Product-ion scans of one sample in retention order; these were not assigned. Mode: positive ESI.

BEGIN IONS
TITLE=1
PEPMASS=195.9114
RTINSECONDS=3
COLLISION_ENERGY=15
138.954 999
170.891 640
150.090 609
167.014 548
136.931 488
146.126 488
109.138 442
135.910 411
138.067 381
105.931 378
124.075 366
176.098 366
134.941 298
119.967 290
123.845 290
114.958 274
140.918 274
157.098 241
111.878 213
150.908 213
162.899 213
END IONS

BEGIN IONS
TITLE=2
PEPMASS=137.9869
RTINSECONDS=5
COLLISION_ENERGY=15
105.974 999
END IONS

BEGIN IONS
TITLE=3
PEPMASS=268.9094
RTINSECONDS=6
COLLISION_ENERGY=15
181.920 999
222.878 833
149.906 805
228.888 749
121.101 527
246.904 527
182.936 500
131.920 444
235.951 444
201.866 416
234.897 416
167.914 389
171.857 389
END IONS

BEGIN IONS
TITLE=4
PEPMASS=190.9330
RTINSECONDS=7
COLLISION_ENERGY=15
139.126 999
112.931 412
109.045 330
158.988 330
123.133 268
137.894 268
122.901 235
139.921 194
122.098 182
159.112 164
END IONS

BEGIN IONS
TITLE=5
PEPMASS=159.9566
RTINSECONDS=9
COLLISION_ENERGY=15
117.070 999
117.075 900
END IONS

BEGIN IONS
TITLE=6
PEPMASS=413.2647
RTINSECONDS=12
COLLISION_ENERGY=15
301.850 999
339.827 856
119.075 799
338.763 795
251.870 742
413.263 714
282.801 685
247.971 599
258.000 599
326.814 599
191.004 542
355.299 485
190.827 457
273.843 457
286.791 400
338.769 270
END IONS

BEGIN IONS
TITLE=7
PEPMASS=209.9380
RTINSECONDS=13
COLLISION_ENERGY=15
149.906 999
156.978 919
198.010 730
151.911 649
130.979 568
130.911 541
132.903 514
170.914 460
133.046 406
167.917 379
END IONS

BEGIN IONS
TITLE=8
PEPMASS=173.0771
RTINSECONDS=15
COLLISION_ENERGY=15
138.948 999
162.814 991
150.931 589
107.102 531
134.941 517
140.946 488
167.963 474
154.885 330
105.052 316
113.961 273
112.010 244
156.841 244
138.954 236
170.123 215
165.923 201
END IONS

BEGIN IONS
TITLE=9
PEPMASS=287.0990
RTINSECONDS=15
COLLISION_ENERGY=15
209.875 999
228.885 520
201.123 494
210.875 460
194.176 281
228.876 255
119.943 247
168.179 247
127.020 239
227.882 224
148.919 187
149.914 179
209.867 178
250.902 170
245.895 169
160.918 168
132.903 162
141.935 153
229.879 153
168.915 145
227.888 137
251.905 136
103.037 128
247.875 128
142.930 119
212.866 119
226.895 119
251.931 119
END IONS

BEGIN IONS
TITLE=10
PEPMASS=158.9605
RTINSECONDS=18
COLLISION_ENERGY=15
149.073 999
118.972 779
153.962 739
120.045 678
151.014 579
118.153 559
153.991 539
154.854 420
155.830 300
END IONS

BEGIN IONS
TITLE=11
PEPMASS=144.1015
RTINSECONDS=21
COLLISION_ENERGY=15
144.101 999
END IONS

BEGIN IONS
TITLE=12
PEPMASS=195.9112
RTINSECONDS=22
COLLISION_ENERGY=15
100.934 999
120.952 953
116.933 883
108.053 813
140.030 441
END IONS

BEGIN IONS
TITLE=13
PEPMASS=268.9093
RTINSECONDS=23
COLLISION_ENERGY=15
150.909 999
192.870 609
120.953 536
119.875 487
141.101 463
150.915 366
241.791 366
264.145 366
152.019 341
159.051 341
167.917 341
END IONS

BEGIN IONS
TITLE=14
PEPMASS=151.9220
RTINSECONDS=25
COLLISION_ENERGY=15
118.211 999
137.652 779
105.736 682
129.589 634
143.113 634
101.666 609
145.100 536
110.595 463
117.831 390
140.271 390
116.666 366
141.962 341
END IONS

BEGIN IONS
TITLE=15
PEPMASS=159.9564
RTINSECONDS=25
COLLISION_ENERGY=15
110.844 999
157.897 874
113.038 812
142.620 687
END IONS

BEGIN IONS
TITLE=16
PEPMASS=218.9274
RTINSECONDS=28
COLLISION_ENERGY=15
201.042 999
116.975 883
132.901 837
133.910 776
145.101 743
136.930 651
165.069 441
177.100 441
177.048 392
198.929 349
196.141 325
133.914 224
END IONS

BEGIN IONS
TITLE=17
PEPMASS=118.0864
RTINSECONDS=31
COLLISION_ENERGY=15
118.084 999
104.834 285
END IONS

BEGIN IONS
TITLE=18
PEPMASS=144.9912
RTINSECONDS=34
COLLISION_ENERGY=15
101.018 999
129.013 967
115.929 677
END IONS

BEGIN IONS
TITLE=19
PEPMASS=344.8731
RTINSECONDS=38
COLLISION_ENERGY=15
164.930 999
282.841 878
300.842 539
300.830 241
301.019 219
186.910 205
164.919 204
340.010 200
198.897 177
180.895 168
187.095 168
238.845 158
189.826 140
176.882 126
176.905 121
282.828 116
316.350 116
254.844 102
337.175 102
198.872 102
166.932 93
177.914 88
180.905 88
283.321 88
300.856 88
329.125 88
242.863 84
308.860 79
276.222 75
222.887 70
214.852 65
240.861 65
END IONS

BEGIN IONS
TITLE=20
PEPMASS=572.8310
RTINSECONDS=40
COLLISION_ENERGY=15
180.903 999
198.873 529
196.878 510
186.911 434
304.833 374
112.893 370
196.866 350
277.913 318
212.856 310
338.809 303
180.895 298
276.814 292
164.930 284
202.888 267
259.918 267
260.844 250
360.788 245
212.845 234
234.833 224
319.940 210
200.874 202
242.033 202
338.819 196
480.740 185
112.896 185
462.724 176
218.859 172
306.881 168
377.968 168
162.027 163
456.836 163
328.840 159
256.826 155
282.850 155
537.974 155
145.125 150
END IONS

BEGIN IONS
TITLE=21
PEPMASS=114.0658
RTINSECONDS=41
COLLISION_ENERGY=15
114.065 999
112.122 49
103.855 31
100.057 29
104.968 29
109.004 29
111.012 28
102.886 26
101.002 25
105.115 25
101.899 24
111.129 24
102.877 23
103.975 23
103.038 21
100.111 19
103.938 19
102.123 17
106.917 17
108.992 17
100.964 16
104.060 16
112.088 16
102.957 15
100.065 14
103.877 14
111.061 13
END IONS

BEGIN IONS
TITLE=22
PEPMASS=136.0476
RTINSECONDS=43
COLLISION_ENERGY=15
106.795 999
END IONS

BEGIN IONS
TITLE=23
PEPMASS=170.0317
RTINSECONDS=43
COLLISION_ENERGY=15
125.070 999
124.085 257
123.055 161
126.074 146
109.074 144
124.088 142
126.099 139
137.881 126
153.065 52
130.120 48
128.084 40
END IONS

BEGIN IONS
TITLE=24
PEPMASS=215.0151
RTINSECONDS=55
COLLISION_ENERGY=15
112.075 999
130.051 638
136.930 578
150.090 458
169.132 458
174.054 375
204.018 375
215.015 347
174.077 333
168.009 319
175.113 291
136.073 275
126.072 264
101.062 250
198.041 250
141.063 236
152.164 236
106.069 217
157.044 208
107.072 194
140.070 194
END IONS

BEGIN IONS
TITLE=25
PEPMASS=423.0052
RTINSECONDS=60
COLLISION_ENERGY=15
124.991 999
127.038 426
231.984 312
142.030 226
128.042 184
243.041 162
130.979 139
140.017 112
141.017 107
165.022 100
258.076 100
150.972 95
195.008 82
200.003 82
168.979 80
231.979 76
158.995 75
204.122 75
211.078 75
221.146 75
114.037 72
245.958 70
148.954 67
338.139 67
170.979 67
176.991 65
191.007 65
102.015 60
118.922 60
208.035 60
262.071 60
279.125 60
390.159 60
126.096 57
150.966 57
303.070 57
END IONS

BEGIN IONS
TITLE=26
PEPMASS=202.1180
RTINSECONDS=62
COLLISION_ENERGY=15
130.063 999
158.125 921
157.077 902
100.076 890
104.013 734
172.827 640
115.039 562
144.062 500
123.066 467
200.062 453
121.954 437
112.020 435
132.045 390
113.057 375
156.081 375
140.121 312
188.038 312
160.046 311
171.903 297
108.046 281
157.085 265
158.078 250
157.071 240
130.905 234
143.076 234
155.070 234
END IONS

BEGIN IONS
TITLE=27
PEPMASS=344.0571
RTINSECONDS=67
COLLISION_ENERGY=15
175.050 999
151.976 790
179.117 725
214.087 725
150.985 693
151.150 660
253.186 580
152.069 548
197.052 548
180.068 532
215.010 532
154.049 516
143.148 500
218.867 500
284.024 500
150.092 498
114.008 483
170.986 483
173.131 483
284.212 467
268.787 451
209.946 435
222.954 435
121.086 419
241.025 419
183.993 403
155.034 387
309.838 387
197.107 370
204.100 370
106.959 354
140.926 354
258.243 354
198.992 338
216.018 338
245.954 338
END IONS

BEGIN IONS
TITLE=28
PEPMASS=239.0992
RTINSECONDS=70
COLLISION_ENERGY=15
196.096 999
128.107 509
168.099 310
213.161 280
144.102 273
194.043 86
178.073 83
152.068 82
133.051 81
126.091 77
184.229 77
214.268 73
179.080 73
214.231 70
182.997 70
110.061 68
114.054 68
198.114 67
158.191 64
198.824 64
110.033 62
193.136 62
197.103 60
152.104 59
140.877 57
197.099 57
195.078 55
147.028 55
207.804 54
126.130 52
154.940 52
147.034 50
239.097 49
141.079 47
184.101 46
122.056 46
END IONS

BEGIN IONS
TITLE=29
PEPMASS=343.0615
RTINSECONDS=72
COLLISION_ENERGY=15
194.247 999
162.973 953
129.013 790
195.004 767
304.032 767
148.991 743
136.930 720
167.025 697
310.120 697
170.078 674
180.100 627
192.890 627
149.044 604
151.076 604
167.087 604
269.120 604
167.033 558
174.036 558
121.077 556
164.105 556
110.045 511
196.061 511
113.120 488
153.912 488
184.122 488
184.951 488
194.967 488
238.997 488
171.005 465
201.072 465
160.990 459
155.975 458
109.014 441
155.948 441
172.006 441
193.035 441
END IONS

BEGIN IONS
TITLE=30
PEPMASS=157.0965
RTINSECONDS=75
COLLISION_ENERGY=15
117.057 999
146.094 847
111.052 543
130.068 434
111.090 413
118.064 369
103.054 348
139.003 348
END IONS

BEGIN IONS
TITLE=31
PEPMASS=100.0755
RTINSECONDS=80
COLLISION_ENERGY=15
100.076 999
100.110 999
END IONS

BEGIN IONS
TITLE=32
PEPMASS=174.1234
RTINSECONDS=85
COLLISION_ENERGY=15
174.120 999
125.071 469
103.029 409
151.867 329
144.940 319
118.921 249
128.072 229
140.895 229
132.162 219
157.172 190
102.119 180
136.053 180
166.091 180
112.011 170
140.112 160
158.061 160
126.051 150
107.865 140
146.059 140
161.872 140
END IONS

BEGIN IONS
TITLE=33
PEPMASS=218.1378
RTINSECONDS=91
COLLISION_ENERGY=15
130.065 999
132.044 553
158.059 513
175.088 134
157.074 134
131.066 82
104.047 62
103.055 54
144.104 44
156.067 36
128.051 35
203.084 34
208.867 33
131.059 26
129.060 26
175.081 24
167.058 20
176.089 20
133.051 19
131.049 18
159.055 18
129.078 17
129.902 16
106.064 16
105.033 15
136.111 15
136.931 15
146.058 15
138.030 14
159.065 13
144.099 12
118.920 12
137.993 12
133.045 11
END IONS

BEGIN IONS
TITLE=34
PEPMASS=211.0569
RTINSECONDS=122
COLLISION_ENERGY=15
211.058 999
161.045 211
123.077 192
151.021 185
122.096 184
136.076 169
125.070 147
140.050 147
124.026 139
132.081 113
141.025 109
108.079 105
135.082 105
164.077 105
165.072 105
186.054 105
151.037 102
103.054 98
130.023 98
135.090 98
144.046 97
121.076 90
180.834 90
128.059 90
151.009 87
109.070 86
111.097 86
123.121 86
166.085 86
176.011 86
183.116 86
148.086 86
116.053 83
108.045 79
153.068 78
173.060 75
END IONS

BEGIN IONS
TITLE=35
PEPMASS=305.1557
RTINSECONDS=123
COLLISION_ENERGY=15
305.156 999
186.056 57
229.072 28
132.081 26
203.118 24
221.988 20
144.102 19
240.107 18
258.092 18
244.024 18
224.073 17
123.078 16
181.955 16
241.108 16
248.125 16
137.059 16
121.063 15
107.084 15
220.088 14
167.072 13
240.034 13
162.052 13
181.086 13
221.124 13
161.134 13
166.087 13
103.055 13
190.053 12
226.080 12
150.089 12
274.832 12
129.069 12
264.117 12
187.059 11
146.036 11
101.079 11
END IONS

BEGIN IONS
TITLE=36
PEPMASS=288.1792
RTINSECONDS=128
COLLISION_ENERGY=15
288.181 999
165.067 274
256.058 178
130.082 163
153.068 160
154.070 153
183.068 153
163.075 149
232.014 139
172.985 135
130.065 124
246.940 124
141.980 121
242.072 121
132.102 114
250.112 114
148.048 110
138.041 107
245.128 107
274.198 107
117.069 103
128.060 103
272.101 103
149.063 103
155.072 100
231.120 99
159.115 99
111.957 96
153.057 96
188.048 96
163.054 92
244.133 92
133.031 89
159.090 89
174.021 89
141.073 85
END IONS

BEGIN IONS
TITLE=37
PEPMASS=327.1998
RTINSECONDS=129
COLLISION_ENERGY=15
208.027 999
182.049 689
151.087 486
123.091 369
312.092 253
171.079 234
151.077 202
128.064 202
211.088 189
280.113 162
142.068 155
123.086 147
200.092 145
115.056 138
185.091 138
111.044 135
213.116 135
143.088 128
210.998 121
270.071 121
237.066 115
149.095 111
150.000 111
126.101 111
120.080 108
160.976 108
198.143 108
212.123 104
253.138 104
313.085 104
150.038 101
183.056 101
165.019 101
136.964 98
147.042 98
167.086 98
END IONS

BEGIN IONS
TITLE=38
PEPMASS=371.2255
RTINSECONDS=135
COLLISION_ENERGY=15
139.039 999
123.046 366
111.043 355
329.054 240
197.116 229
259.027 214
110.025 207
213.095 199
162.102 192
163.077 188
233.144 177
191.002 174
314.999 170
153.071 166
187.999 163
199.087 163
151.076 159
175.055 159
284.087 155
137.061 153
141.022 151
150.059 151
243.130 140
181.063 137
355.052 137
194.084 133
205.100 133
142.079 129
160.007 129
142.050 126
189.086 126
241.099 126
108.080 123
229.008 122
275.089 122
199.027 119
END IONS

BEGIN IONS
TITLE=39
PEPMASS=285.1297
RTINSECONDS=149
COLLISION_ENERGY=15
143.011 999
209.061 918
156.096 886
162.065 886
133.102 822
228.035 822
144.088 725
105.072 709
151.041 661
158.071 661
203.998 644
229.048 644
220.025 612
128.062 596
196.090 596
127.019 548
108.052 500
187.022 500
135.010 483
225.024 483
285.133 481
160.042 467
176.026 467
202.121 467
283.112 451
119.074 435
153.065 435
166.074 435
149.095 419
233.011 419
130.066 403
199.129 403
226.111 403
124.930 387
137.057 387
189.077 387
END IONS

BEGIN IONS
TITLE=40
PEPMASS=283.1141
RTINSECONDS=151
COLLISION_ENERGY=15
115.054 999
154.079 918
181.097 891
127.054 878
123.051 742
169.075 702
172.088 618
160.112 594
186.053 594
194.060 580
134.097 540
146.192 500
203.071 459
194.991 446
221.023 446
274.090 446
105.056 438
158.023 432
190.077 432
173.921 419
182.066 419
130.066 406
156.016 405
170.063 392
175.975 392
145.187 389
152.061 378
160.054 378
168.077 378
251.125 378
121.079 351
136.998 351
165.070 351
203.003 351
146.060 349
183.095 324
END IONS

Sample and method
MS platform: Waters SYNAPT G2-S
